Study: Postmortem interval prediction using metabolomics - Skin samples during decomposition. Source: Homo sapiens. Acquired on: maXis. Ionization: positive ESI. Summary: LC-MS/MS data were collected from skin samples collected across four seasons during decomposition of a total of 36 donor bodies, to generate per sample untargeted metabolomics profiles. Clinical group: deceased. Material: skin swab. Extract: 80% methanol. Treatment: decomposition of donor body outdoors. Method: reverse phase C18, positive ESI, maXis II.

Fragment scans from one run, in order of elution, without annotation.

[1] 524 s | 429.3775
95.086[0.14],97.094[0.13],97.103[0.12],115.072[0.13],121.105[0.21],137.123[0.12],155.181[0.12],159.114[0.13],164.118[0.16],171.123[0.13],173.098[0.23],175.103[0.13],177.136[0.12],203.139[0.16],217.169[0.21],243.229[0.14],264.247[0.15],269.194[0.21],271.107[0.12],271.185[0.17],284.230[0.12],393.361[0.19],409.338[0.21],410.353[0.13],411.354[0.16],413.389[0.13],427.368[0.23],429.372[1.00]

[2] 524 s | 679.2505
77.057[0.11],97.063[0.13],117.094[0.08],142.922[0.07],163.068[0.07],163.090[0.08],219.172[0.10],251.070[0.06],255.153[0.08],276.228[0.10],287.168[0.08],307.111[0.09],337.105[0.68],338.100[0.18],343.289[0.08],351.305[0.11],360.076[0.07],365.135[1.00],366.127[0.23],377.135[0.06],410.299[0.07],440.205[0.08],450.332[0.08],487.323[0.08],550.373[0.07],567.376[0.06],637.392[0.07],677.502[0.10]

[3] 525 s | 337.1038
122.099[0.03],125.134[0.02],167.148[0.03],184.177[0.03],212.178[0.02],250.806[0.01],298.086[0.02],319.233[0.01],322.319[0.02],335.001[0.01],335.211[0.01],337.101[1.00]

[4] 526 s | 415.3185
111.080[0.12],151.147[0.18],166.083[0.18],177.132[0.13],179.083[0.14],191.183[0.15],287.184[0.17],311.289[0.09],373.264[0.14],395.332[0.11],412.389[0.11],413.328[0.23],413.392[0.13],415.314[1.00]

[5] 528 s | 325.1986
97.067[0.13],186.112[0.03],229.202[0.17],261.890[0.07],325.197[1.00]

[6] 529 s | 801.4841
175.134[0.11],191.032[0.15],219.037[0.12],233.176[0.08],235.018[0.10],237.037[0.08],263.016[0.22],264.024[0.07],265.025[0.11],281.034[0.16],291.017[0.18],309.022[0.28],327.027[0.08],337.016[0.08],354.913[0.08],355.030[1.00],356.024[0.20],373.037[0.08],411.091[0.15],429.087[0.07],485.167[0.07],505.328[0.10],541.226[0.19],542.237[0.09],597.214[0.09],597.290[0.22],671.346[0.08],727.422[0.22]

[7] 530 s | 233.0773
232.212[0.14],233.078[1.00]

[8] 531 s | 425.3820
109.056[0.16],109.078[0.17],109.107[0.21],121.051[0.18],121.100[0.20],165.115[0.21],165.163[0.17],170.177[0.19],177.151[0.24],180.991[1.00],181.992[0.36],187.150[0.19],201.168[0.17],204.178[0.21],205.197[0.38],215.152[0.17],231.211[0.17],239.182[0.29],240.043[0.19],243.204[0.28],293.113[0.42],295.242[0.19],349.197[0.28],381.311[0.16],405.357[0.19],407.257[0.19],407.309[0.23],423.248[0.48]

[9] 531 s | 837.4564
117.090[0.20],157.118[0.20],159.117[0.25],196.088[0.26],199.078[0.21],217.182[0.26],227.134[0.21],261.228[0.17],267.265[0.17],277.129[0.17],279.229[0.18],283.249[0.18],291.221[0.20],309.209[0.21],321.128[0.25],331.731[0.17],445.260[0.17],448.310[0.23],493.366[0.19],507.161[0.17],523.423[0.17],651.283[0.18],781.367[0.17],781.407[0.28],834.692[0.18],835.459[0.28],835.502[0.31],837.455[1.00]

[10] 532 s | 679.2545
117.091[0.07],231.173[0.12],236.182[0.10],256.139[0.10],327.079[0.19],328.075[0.10],331.174[0.10],337.058[0.10],337.107[0.51],338.107[0.17],365.134[0.79],366.138[0.28],367.130[0.11],383.111[0.10],383.147[0.17],439.195[0.42],440.203[0.12],495.271[0.24],496.267[0.11],551.326[0.48],552.353[0.10],607.388[0.25],607.430[0.09],663.446[1.00],664.388[0.22],664.440[0.19],664.477[0.16],677.533[0.08]

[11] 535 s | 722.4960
251.045[0.05],295.219[0.05],307.107[0.05],327.067[0.22],383.135[0.27],384.149[0.14],421.333[0.04],439.196[0.37],440.136[0.06],440.209[0.11],441.223[0.05],495.229[0.23],495.267[0.45],496.261[0.17],497.267[0.05],551.331[0.29],552.330[0.16],607.308[0.07],607.390[0.50],608.397[0.11],609.339[0.04],663.448[1.00],664.450[0.47],665.388[0.04],665.458[0.16],685.365[0.08],685.422[0.22],719.513[0.05]

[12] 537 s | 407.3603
107.063[0.19],109.096[0.18],119.080[0.11],121.105[0.24],122.107[0.11],123.116[0.10],133.103[0.12],139.078[0.10],147.107[0.18],151.112[0.15],175.103[0.11],175.151[0.09],177.160[0.17],187.144[0.16],189.159[0.21],191.186[0.16],203.132[0.12],203.179[0.54],204.177[0.21],217.193[0.30],231.215[0.11],255.190[0.11],255.211[0.21],257.206[0.12],311.276[0.15],323.267[0.13],389.309[0.10],407.364[1.00]

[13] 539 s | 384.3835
86.112[0.23],111.113[0.21],114.091[0.20],153.164[0.25],170.077[0.11],234.138[0.07],256.219[0.18],349.235[0.14],367.337[0.18],382.309[0.12],382.441[0.07],384.378[1.00]

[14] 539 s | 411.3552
95.089[0.30],105.070[0.34],121.090[0.26],137.092[0.30],161.101[0.36],174.057[0.30],177.161[0.43],183.115[0.35],196.114[0.32],201.114[0.23],209.133[0.33],217.177[0.26],239.175[0.56],255.187[0.29],261.259[0.34],271.216[0.26],293.255[0.13],309.255[0.28],327.222[0.11],350.296[0.45],394.350[0.19],395.319[0.19],409.158[0.27],409.352[1.00]

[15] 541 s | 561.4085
109.066[0.15],143.090[0.10],149.100[0.08],157.120[0.09],239.071[0.09],247.238[0.05],249.115[0.09],260.229[0.08],275.100[0.07],275.126[0.12],282.303[0.03],298.263[0.06],310.304[0.08],315.271[0.06],324.286[0.08],337.103[0.10],362.126[0.07],365.344[0.07],377.337[0.07],419.009[0.07],532.466[0.08],543.452[0.04],544.470[0.06],545.513[0.04],553.568[0.04],558.432[0.13],559.368[0.11],561.404[1.00]

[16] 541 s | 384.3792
121.045[0.44],187.083[0.49],259.213[0.32],367.346[0.28],382.315[0.23],382.350[0.24],384.374[1.00]

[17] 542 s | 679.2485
99.049[0.06],163.074[0.05],239.177[0.08],248.154[0.05],267.158[0.07],333.193[0.05],337.018[0.06],337.062[0.15],337.099[0.42],338.104[0.09],363.252[0.05],365.071[0.19],365.134[1.00],365.942[0.08],366.131[0.32],367.134[0.06],371.269[0.06],375.215[0.05],391.215[0.05],421.281[0.08],495.257[0.07],676.442[0.06],676.481[0.07],676.525[0.07],677.395[0.17],677.437[0.11],677.509[0.08],677.569[0.10]

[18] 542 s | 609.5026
95.083[0.09],99.046[0.13],125.093[0.10],165.126[0.08],170.089[0.07],211.094[0.09],216.024[0.11],232.133[0.06],256.213[0.06],258.242[0.08],267.116[0.06],299.253[0.08],312.246[0.09],317.220[0.06],355.170[0.06],356.306[0.07],371.091[0.18],423.341[0.06],571.407[0.07],589.393[0.06],591.483[0.09],593.433[0.06],606.408[0.10],607.400[0.10],607.438[0.21],607.480[0.24],607.557[0.07],609.506[1.00]

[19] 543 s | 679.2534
125.056[0.05],163.080[0.07],187.044[0.07],199.167[0.05],200.176[0.07],218.152[0.06],223.117[0.06],336.976[0.05],337.110[0.61],338.097[0.18],365.136[1.00],365.198[0.06],366.121[0.14],366.147[0.10],367.113[0.05],369.319[0.05],379.190[0.07],383.131[0.06],435.275[0.06],447.121[0.05],497.350[0.08],663.281[0.06],663.434[0.07],675.563[0.06],676.527[0.05],677.374[0.06],677.460[0.14],677.505[0.13]

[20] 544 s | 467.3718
123.105[0.57],139.148[0.70],193.148[0.38],193.166[0.32],203.114[0.65],225.190[0.85],279.178[0.78],389.228[0.28],424.386[0.70],447.307[1.00],465.336[0.39]

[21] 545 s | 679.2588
174.131[0.07],200.107[0.06],205.112[0.06],220.219[0.05],243.174[0.05],249.097[0.06],255.186[0.06],263.155[0.05],265.144[0.05],293.180[0.06],301.255[0.05],337.101[0.36],337.218[0.07],338.094[0.08],338.293[0.05],365.071[0.11],365.135[1.00],365.279[0.05],366.114[0.16],366.144[0.39],367.141[0.11],368.216[0.06],389.264[0.07],440.204[0.06],659.545[0.06],663.452[0.06],676.526[0.06],677.491[0.18]

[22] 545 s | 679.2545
99.049[0.06],99.089[0.07],101.061[0.05],101.079[0.04],169.127[0.07],175.114[0.04],211.091[0.05],237.164[0.05],253.162[0.07],257.172[0.07],295.173[0.04],337.099[0.45],338.103[0.05],365.082[0.17],365.136[1.00],366.134[0.27],367.137[0.04],371.362[0.04],395.253[0.04],400.313[0.04],439.190[0.06],468.364[0.05],525.391[0.06],607.367[0.08],659.174[0.06],660.529[0.04],677.453[0.06],677.508[0.05]

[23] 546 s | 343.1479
105.029[0.15],131.084[0.08],163.074[1.00],164.074[0.22],165.100[0.10],290.169[0.05],326.980[0.08],341.201[0.03],341.317[0.09]

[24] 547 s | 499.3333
119.081[0.14],127.072[0.14],213.070[0.19],282.211[0.10],414.947[0.10],445.232[0.10],478.383[0.10],496.360[0.31],496.406[0.12],497.408[0.29],499.337[1.00]

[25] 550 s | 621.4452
125.133[0.10],236.235[0.19],245.938[0.08],254.872[0.09],255.217[0.06],261.258[0.12],265.877[0.07],276.161[0.11],276.218[0.11],283.149[0.08],284.082[0.12],286.270[0.10],293.278[0.07],301.164[0.07],305.155[0.08],313.304[0.11],327.117[0.08],337.218[0.09],379.240[0.08],394.336[0.11],412.267[0.09],537.993[0.06],539.999[0.07],589.536[0.06],604.473[0.11],619.356[0.07],619.429[0.34],621.437[1.00]

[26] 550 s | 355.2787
159.108[0.16],177.166[0.13],198.225[0.13],222.053[0.09],249.129[0.09],286.147[0.07],293.202[0.09],335.164[0.13],352.034[0.03],355.282[1.00]

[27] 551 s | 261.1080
169.095[0.09],245.132[0.10],261.105[1.00]

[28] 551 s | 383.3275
83.059[0.08],95.089[0.19],97.104[0.07],109.105[0.07],149.096[0.08],150.113[0.03],161.064[0.07],161.127[0.09],173.109[0.05],175.115[0.05],192.132[0.09],223.196[0.07],247.232[0.06],275.159[0.05],279.256[0.05],299.277[0.05],301.303[0.04],325.162[0.09],338.318[0.09],347.361[0.07],366.333[0.06],381.137[0.04],381.241[0.07],381.339[0.11],383.330[1.00]

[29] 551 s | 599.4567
123.080[0.07],167.055[0.06],167.108[0.06],170.111[0.06],178.134[0.07],183.093[0.10],188.148[0.06],197.076[0.08],213.107[0.06],233.163[0.07],249.135[0.06],269.250[0.08],279.209[0.10],280.232[0.06],295.157[0.13],295.190[0.47],296.190[0.11],297.196[0.09],317.108[0.13],317.167[1.00],318.178[0.16],319.190[0.08],343.236[0.08],411.357[0.45],412.363[0.23],413.383[0.07],551.365[0.06],597.464[0.18]

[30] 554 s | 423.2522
127.063[0.16],135.089[0.25],149.122[0.17],155.068[0.44],162.976[0.51],180.951[0.26],180.989[1.00],191.172[0.36],198.994[0.20],199.009[0.34],207.159[0.24],237.052[0.22],238.236[0.15],241.185[0.17],269.264[0.20],270.164[0.17],293.104[0.20],293.128[0.20],294.110[0.22],311.124[0.29],312.367[0.17],313.109[0.16],323.292[0.30],349.170[0.17],365.094[0.22],405.304[0.19],407.277[0.16],421.349[0.46]

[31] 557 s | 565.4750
120.078[0.13],183.110[0.06],193.157[0.11],220.264[0.06],249.182[0.11],251.129[0.10],251.186[0.12],263.239[0.08],278.182[0.09],282.293[0.08],291.209[0.07],306.236[0.11],310.240[0.11],342.272[0.07],467.371[0.11],516.283[0.10],544.491[0.04],545.401[0.08],546.345[0.09],547.443[0.11],547.521[0.09],562.254[0.08],563.467[0.11],565.480[1.00]

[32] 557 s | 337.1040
282.221[0.03],296.967[0.01],333.994[0.01],335.179[0.02],337.103[1.00]

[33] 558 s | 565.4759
116.076[0.38],133.082[0.67],175.133[0.69],227.105[0.40],262.048[0.33],279.964[0.97],282.251[0.45],283.174[0.31],283.257[0.55],309.332[0.13],310.268[0.34],321.829[0.24],322.302[0.40],322.377[0.27],325.192[0.49],338.389[0.41],368.700[0.29],411.355[1.00],416.283[0.19],491.383[0.58],531.435[0.27],560.800[0.18],563.385[0.45],563.479[0.44],563.860[0.19]

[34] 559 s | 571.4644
87.004[0.03],109.070[0.03],115.081[0.04],175.132[0.04],191.181[0.04],199.155[0.04],201.086[0.04],205.192[0.04],239.119[0.04],261.212[0.04],271.166[0.04],284.271[0.04],285.231[0.04],286.245[0.03],299.275[0.03],327.192[0.04],367.339[0.04],395.376[0.03],411.309[0.15],411.362[1.00],412.293[0.05],412.360[0.42],413.372[0.07],425.354[0.05],545.940[0.04],554.481[0.04],569.477[0.04],569.577[0.03]

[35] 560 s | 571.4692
147.105[0.05],155.106[0.04],162.139[0.03],163.117[0.07],173.107[0.06],186.139[0.05],189.120[0.05],193.122[0.04],235.097[0.03],261.143[0.03],269.228[0.04],289.182[0.04],299.270[0.04],342.293[0.04],365.151[0.08],411.358[1.00],411.422[0.04],412.292[0.06],412.366[0.45],413.256[0.03],413.359[0.05],413.405[0.03],414.362[0.03],429.146[0.04],429.349[0.04],525.382[0.03],550.453[0.03],551.552[0.04]

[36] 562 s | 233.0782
214.986[0.09],233.079[1.00]

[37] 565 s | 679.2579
97.030[0.03],118.090[0.05],191.130[0.04],227.122[0.03],240.167[0.04],277.137[0.03],283.260[0.11],284.261[0.12],296.151[0.03],333.903[0.04],337.056[0.07],337.103[0.40],338.107[0.13],351.022[0.04],365.052[0.06],365.133[1.00],366.093[0.09],366.137[0.09],396.252[0.04],493.379[0.04],509.339[0.04],661.517[0.03],663.439[0.05],675.507[0.09],676.519[0.04],676.596[0.13],677.514[0.19],677.616[0.07]

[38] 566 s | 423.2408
141.867[0.20],149.115[0.15],159.111[0.15],162.981[0.18],163.140[0.16],163.984[0.16],167.113[0.15],175.156[0.11],180.950[0.18],180.987[1.00],187.145[0.12],189.132[0.13],199.002[0.19],203.188[0.11],211.168[0.11],226.142[0.18],237.056[0.16],265.112[0.20],269.235[0.14],311.086[0.11],311.122[0.16],337.094[0.21],349.170[0.15],367.185[0.17],369.151[0.14],405.357[0.20],407.370[0.11],421.339[0.15]

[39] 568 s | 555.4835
96.974[0.24],111.125[0.17],121.098[0.16],125.130[0.17],165.139[0.18],169.147[0.16],179.103[0.16],179.137[0.20],179.165[0.44],181.125[0.17],181.154[0.18],183.143[0.28],195.173[0.17],238.238[0.16],245.223[0.18],253.281[0.22],263.185[0.20],263.244[0.22],264.251[0.18],281.219[0.18],281.251[0.68],282.277[0.27],297.235[0.19],299.256[1.00],300.263[0.41],536.517[0.22],537.485[0.85],538.486[0.46]

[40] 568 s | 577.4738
147.064[0.17],207.176[0.14],261.108[0.11],261.167[0.20],280.224[0.11],281.089[0.09],281.178[0.11],297.262[0.11],299.235[0.11],305.194[0.09],319.226[0.10],321.231[0.09],337.098[0.19],338.091[0.09],340.113[0.16],359.310[0.16],365.119[0.15],365.139[0.12],397.079[0.10],493.399[0.09],504.135[0.10],563.433[0.12],574.410[0.09],575.332[0.11],575.427[0.27],575.474[0.39],575.618[0.09],577.471[1.00]

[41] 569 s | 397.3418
85.102[0.15],142.973[0.12],143.088[0.13],145.095[0.11],159.929[0.09],163.142[0.09],166.070[0.12],171.110[0.11],174.149[0.17],195.117[0.12],201.158[0.04],237.062[0.12],255.197[0.11],261.226[0.09],285.245[0.18],303.306[0.18],325.264[0.08],338.100[0.08],395.330[0.17],395.373[0.33],397.336[1.00]

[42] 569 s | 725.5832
117.089[0.07],159.132[0.04],175.126[0.04],192.174[0.04],197.117[0.04],261.249[0.05],273.173[0.04],287.110[0.04],309.285[0.04],313.168[0.04],320.145[0.04],331.220[0.05],343.177[0.04],380.256[0.04],389.259[0.08],397.390[0.05],411.362[0.05],444.257[0.04],447.278[0.05],505.276[0.04],507.296[0.05],685.454[0.04],708.488[0.04],722.889[0.06],723.518[0.07],723.557[0.07],723.616[0.08],725.588[1.00]

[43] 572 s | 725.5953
117.089[0.04],149.133[0.05],175.138[0.05],176.121[0.05],186.123[0.07],193.115[0.04],195.129[0.05],209.103[0.05],265.179[0.07],298.266[0.06],299.131[0.04],305.169[0.05],331.717[0.04],379.245[0.06],380.249[0.06],385.302[0.06],389.246[0.04],411.338[0.08],415.341[0.05],417.274[0.04],438.294[0.05],447.266[0.05],447.917[0.05],469.356[0.06],471.327[0.04],722.529[0.07],722.622[0.07],725.598[1.00]

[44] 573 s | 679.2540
117.093[0.04],195.100[0.04],201.875[0.04],223.124[0.03],267.159[0.04],283.262[0.16],284.265[0.04],291.094[0.03],297.171[0.03],300.291[0.04],305.144[0.03],337.014[0.05],337.103[0.41],338.095[0.16],339.100[0.04],364.723[0.03],365.072[0.09],365.131[1.00],366.138[0.14],379.074[0.03],380.320[0.04],383.208[0.03],384.379[0.03],389.227[0.04],676.611[0.10],677.463[0.07],677.531[0.10],677.611[0.11]

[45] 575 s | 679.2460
113.056[0.03],219.207[0.04],280.184[0.04],281.241[0.03],282.332[0.03],283.265[0.14],285.268[0.04],336.065[0.03],336.921[0.03],337.106[0.66],338.099[0.08],339.080[0.03],365.134[1.00],366.063[0.03],366.142[0.30],367.154[0.03],379.248[0.07],385.281[0.03],399.327[0.06],413.365[0.03],553.449[0.04],619.521[0.03],663.462[0.03],676.569[0.05],676.607[0.07],677.469[0.05],677.547[0.12],677.598[0.04]

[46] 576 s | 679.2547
239.126[0.05],244.089[0.04],267.128[0.04],283.221[0.04],283.259[0.12],284.233[0.07],287.245[0.04],329.238[0.04],337.045[0.06],337.106[0.57],338.051[0.04],338.106[0.08],340.080[0.07],347.185[0.04],365.053[0.07],365.133[1.00],366.135[0.17],367.118[0.06],379.256[0.04],509.161[0.05],536.384[0.06],624.434[0.04],646.507[0.05],676.524[0.08],676.569[0.06],677.445[0.07],677.538[0.06],677.595[0.04]

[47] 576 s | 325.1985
193.064[0.24],228.886[0.13],267.144[0.09],279.901[0.09],325.200[1.00]

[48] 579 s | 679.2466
109.090[0.07],153.094[0.07],180.078[0.06],203.143[0.05],215.173[0.07],283.210[0.06],283.263[0.35],284.277[0.10],337.045[0.12],337.102[0.54],338.126[0.08],339.034[0.05],339.084[0.07],365.065[0.08],365.135[1.00],366.099[0.13],366.145[0.12],377.240[0.06],379.240[0.09],411.371[0.05],493.394[0.06],660.582[0.08],664.471[0.07],676.490[0.05],676.571[0.10],676.626[0.12],676.723[0.05],677.433[0.08]

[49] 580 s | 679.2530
137.060[0.05],163.026[0.03],163.107[0.04],211.163[0.04],219.020[0.05],276.042[0.04],283.263[0.24],286.240[0.05],294.222[0.04],309.233[0.04],322.268[0.03],337.100[0.49],338.066[0.03],338.110[0.09],350.352[0.04],365.075[0.07],365.133[1.00],366.129[0.13],367.148[0.05],378.231[0.05],471.001[0.03],493.399[0.04],578.490[0.04],642.529[0.03],659.519[0.04],659.593[0.03],676.563[0.03],677.607[0.04]

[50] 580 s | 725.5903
101.070[0.05],117.091[0.04],118.101[0.05],177.165[0.07],225.135[0.04],271.214[0.04],285.212[0.05],291.190[0.07],309.216[0.05],337.102[0.08],344.278[0.05],411.369[0.07],425.275[0.06],441.242[0.05],496.254[0.05],551.214[0.04],621.355[0.06],621.400[0.04],664.480[0.04],689.603[0.07],706.540[0.04],712.797[0.05],722.536[0.05],722.631[0.06],723.544[0.05],723.599[0.08],723.644[0.05],725.595[1.00]

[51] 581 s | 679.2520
110.109[0.03],157.099[0.06],223.190[0.03],233.202[0.04],234.143[0.03],237.225[0.04],239.236[0.05],251.040[0.05],262.263[0.03],274.160[0.03],283.235[0.06],283.265[0.21],284.259[0.06],295.214[0.03],299.258[0.04],337.046[0.05],337.109[0.35],338.110[0.13],365.134[1.00],366.135[0.22],379.247[0.06],380.235[0.03],386.258[0.04],419.314[0.04],517.442[0.04],643.505[0.03],676.606[0.11],677.569[0.04]
